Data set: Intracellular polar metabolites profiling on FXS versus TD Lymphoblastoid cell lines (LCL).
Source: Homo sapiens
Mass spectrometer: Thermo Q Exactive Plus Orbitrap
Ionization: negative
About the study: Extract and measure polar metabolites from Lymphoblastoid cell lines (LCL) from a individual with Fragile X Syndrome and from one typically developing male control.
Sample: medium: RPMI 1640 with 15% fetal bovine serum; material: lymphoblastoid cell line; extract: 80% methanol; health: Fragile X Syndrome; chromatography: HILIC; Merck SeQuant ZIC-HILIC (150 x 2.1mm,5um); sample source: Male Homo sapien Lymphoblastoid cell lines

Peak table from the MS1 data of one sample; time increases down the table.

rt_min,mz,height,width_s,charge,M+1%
8.39,121.981,4.9e4,13,-,-
8.39,259.013,4.9e4,13,-,-
8.39,285.082,4.5e4,7,-,-
8.39,211.133,4.0e4,10,-,-
8.39,90.932,3.8e4,19,-,-
8.39,275.054,7.5e4,9,-,-
8.41,453.074,1.6e5,7,1,12
8.41,213.185,9.3e4,105,-,-
8.41,72.992,4.7e4,7,-,-
8.41,232.065,4.4e4,6,-,-
8.41,302.100,3.9e4,13,-,-
8.43,91.029,3.4e5,6,-,-
8.43,74.023,3.3e5,6,-,-
8.43,122.035,2.7e5,7,-,-
8.43,83.012,6.4e4,34,-,-
8.43,138.859,5.1e4,7,-,-
8.46,131.035,3.4e5,4,-,-
8.46,116.024,9.4e4,6,-,-
8.46,203.093,6.8e4,6,-,-
8.46,183.067,5.1e4,6,-,-
8.46,328.047,4.9e4,10,-,-
8.46,182.046,4.1e4,10,-,-
8.46,350.041,4.1e4,6,-,-
8.46,657.114,5.7e4,11,-,-
8.46,306.135,4.4e4,5,-,-
8.48,175.024,4.1e5,13,-,-
8.48,114.055,4.0e5,7,-,-
8.48,261.073,3.6e5,9,1,13
8.48,200.056,3.4e5,13,-,-
8.48,204.051,2.4e5,11,-,-
8.48,125.899,1.1e5,7,-,-
8.48,124.047,9.0e4,56,-,-
8.48,636.147,7.1e4,10,-,-
8.48,80.010,5.8e4,11,-,-
8.48,135.030,5.6e4,10,-,-
8.48,156.066,4.9e4,11,-,-
8.48,361.996,4.9e4,11,-,-
8.48,143.045,4.8e4,11,-,-
8.48,105.018,4.8e4,6,-,-
8.48,127.896,4.5e4,10,-,-
8.48,153.035,4.5e4,9,-,-
8.50,243.062,2.9e5,11,1,12
8.50,123.901,2.9e5,135,-,-
8.50,122.019,1.4e5,16,-,-
8.50,406.002,7.2e4,7,-,-
8.50,632.268,5.7e4,10,1,46
8.50,273.092,5.7e4,13,-,-
8.50,295.228,5.7e4,3,-,-
8.50,127.039,5.6e4,19,-,-
8.50,618.253,4.5e4,11,1,24
8.51,635.145,2.7e5,10,-,-
8.51,657.124,6.2e4,7,-,-
8.51,228.099,6.0e4,11,-,-
8.53,152.534,4.0e5,10,-,-
8.53,286.060,2.3e5,10,1,9
8.53,193.035,7.2e4,30,-,-
8.53,141.127,6.5e4,54,-,-
8.55,91.029,3.9e5,6,-,-
8.55,288.066,1.3e5,13,1,19
8.55,111.055,1.3e5,6,-,-
8.55,76.519,9.5e4,13,-,-
8.55,305.045,9.5e4,19,-,-
8.55,304.061,9.0e4,13,-,-
8.55,475.099,8.8e4,9,1,33
8.55,140.071,8.5e4,6,-,-
8.55,254.078,8.3e4,13,1,15
8.55,189.040,7.6e4,16,-,-
8.55,225.099,5.4e4,14,-,-
8.55,238.108,4.9e4,7,-,-
8.55,260.089,4.7e4,11,-,-
8.55,122.974,4.5e4,10,-,-
8.56,497.096,6.6e4,10,-,-
8.56,305.903,5.3e4,9,-,-
8.56,338.067,4.5e4,10,-,-
8.56,421.066,3.9e4,11,-,-
8.58,191.019,3.2e5,27,-,-
8.58,488.163,2.7e5,8,1,17
8.58,146.054,2.3e5,6,-,-
8.58,78.958,2.3e5,6,-,-
8.58,146.027,2.1e5,7,-,-
8.58,250.093,1.0e5,7,-,-
8.58,382.100,7.6e4,6,-,-
8.58,306.111,7.4e4,10,-,-
8.58,183.970,7.2e4,6,-,-
8.58,152.001,6.7e4,10,-,-
8.58,159.102,6.6e4,27,-,-
8.58,167.070,5.2e4,54,-,-
8.58,246.099,4.7e4,13,-,-
8.58,337.051,4.6e4,10,-,-
8.58,122.043,4.3e4,7,-,-
8.58,227.105,4.3e4,3,-,-
8.58,306.245,4.0e4,6,-,-
8.58,269.116,3.9e4,6,-,-
8.58,335.075,3.8e4,11,-,-
8.58,521.133,6.3e4,9,-,-
8.58,475.113,4.2e4,9,-,-
8.60,146.101,2.6e5,11,-,-
8.60,146.033,2.2e5,11,-,-
8.60,337.063,8.9e4,9,-,-
8.60,245.971,8.8e4,8,-,-
8.60,125.899,8.2e4,8,-,-
8.60,423.030,5.3e4,13,-,-
8.60,315.069,1.7e5,7,1,15
8.60,511.125,5.0e4,7,-,-
8.60,357.133,4.0e4,10,-,-
8.62,92.024,4.0e5,10,-,-
8.62,144.056,2.0e5,11,-,-
8.62,166.061,1.9e5,10,-,-
8.62,91.021,1.5e5,113,-,-
8.62,95.979,1.5e5,102,-,-
8.62,225.089,1.4e5,5,-,-
8.62,139.112,1.3e5,115,-,-
8.62,228.089,1.2e5,9,-,-
8.62,135.055,1.2e5,8,-,-
8.62,203.056,1.1e5,11,-,-
8.62,241.084,9.3e4,5,-,-
8.62,226.073,7.2e4,8,-,-
8.62,349.019,6.9e4,7,-,-
8.62,257.240,6.7e4,36,-,-
8.62,237.089,6.6e4,12,-,-
8.62,232.084,6.1e4,14,-,-
8.62,240.089,5.8e4,8,-,-
8.62,227.068,5.7e4,4,-,-
8.62,139.006,5.7e4,6,-,-
8.62,245.079,5.3e4,4,-,-
8.62,224.093,5.2e4,4,-,-
8.62,173.117,5.2e4,16,-,-
8.62,270.111,5.1e4,3,-,-
8.62,234.099,5.1e4,4,-,-
8.62,271.095,4.8e4,6,-,-
8.62,240.100,4.7e4,7,-,-
8.62,307.115,4.2e4,6,-,-
8.62,242.068,4.1e4,6,-,-
8.62,281.115,4.1e4,4,-,-
8.62,221.067,4.1e4,7,-,-
8.63,243.100,1.1e5,5,-,-
8.63,229.084,6.0e4,13,-,-
8.63,489.143,5.5e4,12,1,26
8.63,257.116,3.8e4,14,-,-
8.65,136.050,4.0e5,11,-,-
8.65,121.051,3.9e5,11,-,-
8.65,159.067,3.9e5,11,-,-
8.65,175.062,3.5e5,8,-,-
8.65,105.044,3.4e5,11,-,-
8.65,186.078,3.3e5,11,-,-
8.65,115.039,3.1e5,102,-,-
8.65,124.050,3.0e5,8,-,-
8.65,150.066,3.0e5,10,-,-
8.65,147.066,3.0e5,11,-,-
8.65,90.008,2.9e5,10,-,-
8.65,110.035,2.6e5,13,-,-
8.65,172.062,2.5e5,6,-,-
8.65,187.062,2.4e5,10,-,-
8.65,149.046,2.4e5,10,-,-
8.65,189.077,2.4e5,11,-,-
8.65,93.008,2.4e5,10,-,-
8.65,162.066,2.2e5,11,-,-
8.65,177.077,2.2e5,11,-,-
8.65,173.046,1.9e5,11,-,-
8.65,216.089,1.8e5,6,-,-
8.65,184.062,1.7e5,8,-,-
8.65,133.040,1.6e5,7,-,-
8.65,116.024,1.5e5,8,-,-
8.65,122.019,1.5e5,7,-,-
8.65,201.077,1.3e5,4,-,-
8.65,190.073,1.3e5,6,-,-
8.65,186.025,1.3e5,16,-,-
8.65,205.072,1.2e5,7,-,-
8.65,139.050,1.1e5,6,-,-
8.65,255.101,1.0e5,5,-,-
8.65,72.008,1.0e5,83,-,-
8.65,230.104,9.7e4,7,-,-
8.65,156.056,9.6e4,8,-,-
8.65,293.099,9.5e4,8,-,-
8.65,110.984,9.3e4,10,-,-
8.65,330.115,8.1e4,8,-,-
8.65,108.055,8.0e4,6,-,-
8.65,154.086,8.0e4,105,-,-
8.65,96.055,7.5e4,10,-,-
8.65,105.018,7.3e4,13,-,-
8.65,244.084,7.2e4,4,-,-
8.65,97.106,7.1e4,17,-,-
8.65,252.100,6.8e4,7,-,-
8.65,239.068,6.5e4,4,-,-
8.65,89.025,6.0e4,6,-,-
8.65,246.063,6.0e4,14,-,-
8.65,238.084,5.4e4,4,-,-
8.65,253.084,4.9e4,14,-,-
8.65,250.085,4.9e4,3,-,-
8.65,233.030,4.7e4,8,-,-
8.65,331.046,4.5e4,8,-,-
8.65,264.100,4.4e4,4,-,-
8.65,256.095,4.3e4,4,-,-
8.65,317.127,4.2e4,3,-,-
8.65,269.080,3.9e4,3,-,-
8.65,265.084,3.9e4,4,-,-
8.65,498.133,3.9e4,10,-,-
8.67,108.019,2.8e5,11,-,-
8.67,213.016,2.3e5,11,-,-
8.67,76.969,2.0e5,95,-,-
8.67,100.039,1.7e5,18,-,-
8.67,138.030,1.6e5,8,-,-
8.67,94.003,1.4e5,6,-,-
8.67,127.075,1.2e5,108,-,-
8.67,100.003,1.0e5,10,-,-
8.67,134.071,9.5e4,10,-,-
8.67,146.906,8.6e4,11,-,-
8.67,195.138,7.6e4,103,-,-
8.67,195.006,7.2e4,10,-,-
8.67,98.973,6.2e4,16,-,-
8.67,175.024,6.0e4,6,-,-
8.67,243.044,5.9e4,11,-,-
8.67,498.148,5.9e4,6,-,-
8.67,271.228,5.9e4,7,-,-
8.67,230.068,5.7e4,12,-,-
8.67,242.997,4.9e4,7,-,-
8.67,251.105,4.5e4,14,-,-
8.69,154.027,4.1e5,13,-,-
8.69,128.039,1.6e5,7,-,-
8.69,128.030,1.3e5,10,-,-
8.69,220.032,1.0e5,11,-,-
8.69,141.127,7.0e4,35,-,-
8.69,351.094,5.9e4,10,-,-
8.69,254.221,4.0e4,37,-,-
8.72,95.960,3.1e5,10,-,-
8.72,218.035,2.3e5,13,-,-
8.72,267.072,1.5e5,14,1,16
8.72,146.024,1.3e5,13,-,-
8.72,181.013,1.2e5,13,-,-
8.72,128.030,1.1e5,4,-,-
8.72,124.047,1.0e5,49,-,-
8.72,280.036,1.0e5,10,-,-
8.72,145.086,5.5e4,7,-,-
8.72,695.244,3.9e4,7,-,-
8.74,132.033,2.2e5,13,-,-
8.74,103.998,2.1e5,94,-,-
8.74,174.088,7.9e4,11,-,-
8.74,125.899,7.9e4,7,-,-
8.75,301.066,1.3e5,9,1,11
8.76,152.011,3.9e5,13,-,-
8.76,160.061,2.0e5,11,-,-
8.76,135.030,8.2e4,13,-,-
8.76,265.057,6.1e4,10,1,6
8.77,300.049,3.3e5,13,1,17
8.79,114.018,4.0e5,17,-,-
8.79,80.964,2.5e5,7,-,-
8.79,133.026,1.5e5,11,-,-
8.79,142.050,1.4e5,167,-,-
8.79,122.020,1.3e5,10,-,-
8.79,315.096,9.2e4,10,-,-
8.79,131.081,6.4e4,7,-,-
8.79,104.024,4.8e4,16,-,-
8.79,158.081,4.5e4,11,-,-
8.79,87.019,3.9e4,17,-,-
8.81,82.028,3.7e5,20,-,-
8.81,186.078,3.5e5,24,-,-
8.81,149.046,2.1e5,24,-,-
8.81,190.073,1.4e5,24,-,-
8.81,158.046,1.4e5,6,-,-
8.81,213.089,1.2e5,23,-,-
8.81,210.078,1.2e5,24,-,-
8.81,200.094,1.0e5,10,-,-
8.81,108.055,8.9e4,23,-,-
8.81,174.078,8.5e4,13,-,-
8.81,162.077,7.8e4,6,-,-
8.81,199.073,7.5e4,6,-,-
8.81,119.060,7.4e4,7,-,-
8.81,164.082,7.0e4,13,-,-
8.81,178.061,6.8e4,7,-,-
8.81,196.062,6.7e4,7,-,-
8.81,239.105,6.7e4,21,-,-
8.81,158.071,6.3e4,13,-,-
8.81,155.045,5.4e4,6,-,-
8.81,204.088,5.0e4,7,-,-
8.81,189.040,4.9e4,16,-,-
8.81,151.039,4.9e4,40,-,-
8.81,242.104,4.9e4,20,-,-
8.81,203.057,4.8e4,17,-,-
8.81,185.046,4.7e4,6,-,-
8.82,558.065,1.6e5,11,1,19
8.84,287.050,2.9e5,7,1,11
8.84,122.019,1.2e5,10,-,-
8.84,205.960,1.1e5,11,-,-
8.84,207.955,4.7e4,6,-,-
8.84,158.993,4.0e4,11,-,-
8.84,193.123,3.9e4,6,-,-
8.84,151.075,3.9e4,36,-,-
8.86,154.011,1.5e5,11,-,-
8.86,132.019,6.9e4,14,-,-
8.86,131.981,5.8e4,6,-,-
8.86,337.079,5.3e4,10,-,-
8.88,80.964,2.5e5,29,-,-
8.88,171.005,2.4e5,11,-,-
8.88,173.008,1.3e5,12,-,-
8.88,474.147,6.6e4,9,-,-
8.88,172.009,5.8e4,10,-,-
8.88,84.019,5.7e4,13,-,-
8.88,140.071,4.7e4,16,-,-
8.88,157.116,4.0e4,7,-,-
8.88,94.040,3.8e4,12,-,-
8.88,125.096,3.8e4,9,-,-
8.88,148.061,3.7e4,6,-,-
8.89,334.126,1.7e5,9,1,14
8.91,74.992,2.1e5,50,-,-
8.91,80.973,7.3e4,36,-,-
8.91,217.083,4.4e4,7,-,-
8.91,99.080,4.2e4,16,-,-
8.91,144.974,3.9e4,10,-,-
8.91,261.073,3.8e4,9,-,-
8.93,154.061,1.2e5,17,-,-
8.93,111.008,7.9e4,22,-,-
8.93,125.899,7.6e4,9,-,-
8.93,229.012,6.3e4,11,-,-
8.93,343.995,4.1e4,14,-,-
8.94,224.023,3.9e4,11,-,-
8.96,131.035,3.5e5,6,-,-
8.96,100.984,2.2e5,87,-,-
8.96,177.040,9.8e4,27,-,-
8.96,404.105,8.2e4,6,1,17
8.96,377.086,6.8e4,7,1,10
8.96,466.002,5.5e4,12,1,23
8.96,144.029,5.0e4,9,-,-
8.96,211.073,4.8e4,6,-,-
8.96,134.893,4.2e4,10,-,-
8.96,346.056,3.8e4,17,-,-
8.98,112.039,4.1e5,20,-,-
8.98,190.017,1.6e5,14,-,-
8.98,166.014,1.3e5,12,-,-
8.98,122.028,1.2e5,13,-,-
8.98,448.005,7.1e4,7,1,12
8.98,175.024,5.3e4,20,-,-
8.98,108.044,4.6e4,23,-,-
9.00,144.066,5.9e4,42,-,-
9.01,251.004,1.0e5,7,-,-
9.03,103.039,2.2e5,10,-,-
9.03,198.078,1.7e5,24,-,-
9.03,323.029,1.2e5,10,1,12
9.03,108.038,1.1e5,24,-,-
9.03,196.062,7.9e4,14,-,-
9.03,205.072,7.5e4,19,-,-
9.03,237.089,6.7e4,9,-,-
9.03,199.097,5.2e4,40,-,-
9.03,185.046,5.1e4,12,-,-
9.03,328.981,4.0e4,10,-,-
9.03,243.099,7.1e4,24,-,-
9.05,130.040,3.4e5,19,-,-
9.05,137.035,2.1e5,26,-,-
9.05,177.077,2.0e5,24,-,-
9.05,210.028,1.4e5,10,-,-
9.05,152.045,1.3e5,23,-,-
9.05,134.071,1.2e5,24,-,-
9.05,297.244,8.7e4,139,-,-
9.05,178.061,8.6e4,13,-,-
9.05,162.078,7.7e4,17,-,-
9.05,176.046,6.6e4,14,-,-
9.05,80.010,6.3e4,42,-,-
9.05,153.030,5.7e4,14,-,-
9.05,172.105,5.5e4,45,-,-
9.05,156.110,5.1e4,30,-,-
9.05,167.057,4.2e4,40,-,-
9.05,147.022,4.0e4,9,-,-
9.08,125.899,6.7e4,6,-,-
9.08,313.044,5.3e4,10,-,-
9.08,127.896,4.9e4,14,-,-
9.08,628.556,3.8e4,12,-,-
9.10,91.029,2.9e5,4,-,-
9.10,617.060,6.5e4,8,2,55
9.10,173.117,4.7e4,32,-,-
9.10,193.123,4.6e4,6,-,-
9.10,122.010,3.9e4,7,-,-
9.10,317.028,6.3e4,7,-,-
9.12,82.028,3.8e5,6,-,-
9.12,78.958,3.8e5,10,-,-
9.12,628.058,3.2e5,13,1,17
9.12,187.062,2.1e5,26,-,-
9.12,160.051,1.5e5,24,-,-
9.12,138.066,1.4e5,10,-,-
9.12,201.078,1.3e5,23,-,-
9.12,123.019,1.3e5,33,-,-
9.12,164.046,1.2e5,24,-,-
9.12,166.061,1.1e5,24,-,-
9.12,120.019,1.1e5,19,-,-
9.12,268.916,8.7e4,8,-,-
9.12,157.118,8.5e4,4,-,-
9.12,211.073,8.1e4,4,-,-
9.12,183.067,8.0e4,14,-,-
9.12,99.007,8.0e4,39,-,-
9.12,112.050,7.3e4,26,-,-
9.12,273.038,6.8e4,12,-,-
9.12,165.077,6.5e4,4,-,-
9.12,102.018,6.3e4,35,-,-
9.12,76.990,4.9e4,28,-,-
9.12,156.066,4.8e4,42,-,-
9.12,223.073,4.7e4,6,-,-
9.12,126.018,4.4e4,32,-,-
9.12,154.050,4.1e4,19,-,-
9.13,398.956,1.2e5,6,-,-
9.15,90.970,2.1e5,46,-,-
9.15,125.899,7.8e4,6,-,-
9.15,460.086,4.1e4,6,-,-
